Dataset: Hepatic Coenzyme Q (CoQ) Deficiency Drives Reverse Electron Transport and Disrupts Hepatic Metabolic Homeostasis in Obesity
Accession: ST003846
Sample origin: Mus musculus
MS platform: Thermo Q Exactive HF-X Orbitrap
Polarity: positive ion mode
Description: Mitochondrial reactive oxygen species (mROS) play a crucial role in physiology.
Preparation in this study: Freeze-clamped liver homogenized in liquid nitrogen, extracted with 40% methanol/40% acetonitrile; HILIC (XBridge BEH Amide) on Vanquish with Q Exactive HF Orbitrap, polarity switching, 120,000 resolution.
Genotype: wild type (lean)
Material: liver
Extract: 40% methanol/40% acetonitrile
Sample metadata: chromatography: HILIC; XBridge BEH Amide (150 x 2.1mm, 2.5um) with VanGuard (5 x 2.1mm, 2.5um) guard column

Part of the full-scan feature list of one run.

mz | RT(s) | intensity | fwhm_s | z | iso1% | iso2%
371.316 | 545 | 1.0e5 | 132 | 1 | 33 | -
120.012 | 545 | 8.3e4 | 5 | - | - | -
702.063 | 545 | 7.4e4 | 5 | - | - | -
191.067 | 545 | 7.3e4 | 8 | - | - | -
334.138 | 545 | 6.3e4 | 14 | - | - | -
564.050 | 545 | 6.0e4 | 12 | - | - | -
223.046 | 545 | 5.6e4 | 9 | - | - | -
346.132 | 545 | 5.0e4 | 15 | - | - | -
364.143 | 545 | 4.7e4 | 9 | - | - | -
182.081 | 545 | 3.3e4 | 17 | - | - | -
154.086 | 545 | 3.1e4 | 11 | - | - | -
312.156 | 545 | 2.9e4 | 10 | - | - | -
784.067 | 545 | 2.7e4 | 8 | - | - | -
199.108 | 545 | 2.5e4 | 12 | - | - | -
285.180 | 545 | 2.5e4 | 79 | - | - | -
307.074 | 545 | 2.2e4 | 7 | - | - | -
162.076 | 545 | 2.0e4 | 9 | - | - | -
185.081 | 545 | 2.0e4 | 21 | - | - | -
80.050 | 545 | 1.9e4 | 18 | - | - | -
141.066 | 545 | 1.8e4 | 27 | - | - | -
101.060 | 545 | 1.8e4 | 10 | - | - | -
323.102 | 546 | 1.8e5 | 6 | - | - | -
337.143 | 546 | 1.6e5 | 13 | - | - | -
310.114 | 546 | 1.3e5 | 6 | - | - | -
405.010 | 546 | 1.2e5 | 5 | - | - | -
148.061 | 546 | 1.2e5 | 14 | - | - | -
391.284 | 546 | 1.1e5 | 89 | 1 | 30 | -
288.065 | 546 | 1.0e5 | 6 | - | - | -
168.066 | 546 | 9.4e4 | 5 | - | - | -
266.160 | 546 | 8.4e4 | 8 | - | - | -
646.036 | 546 | 7.1e4 | 5 | - | - | -
347.156 | 546 | 6.4e4 | 5 | - | - | -
408.180 | 546 | 6.4e4 | 8 | - | - | -
243.134 | 546 | 6.2e4 | 19 | - | - | -
230.096 | 546 | 5.8e4 | 11 | - | - | -
422.036 | 546 | 5.8e4 | 6 | - | - | -
128.071 | 546 | 5.7e4 | 21 | - | - | -
292.103 | 546 | 5.3e4 | 4 | - | - | -
155.070 | 546 | 4.9e4 | 62 | - | - | -
100.076 | 546 | 4.8e4 | 31 | - | - | -
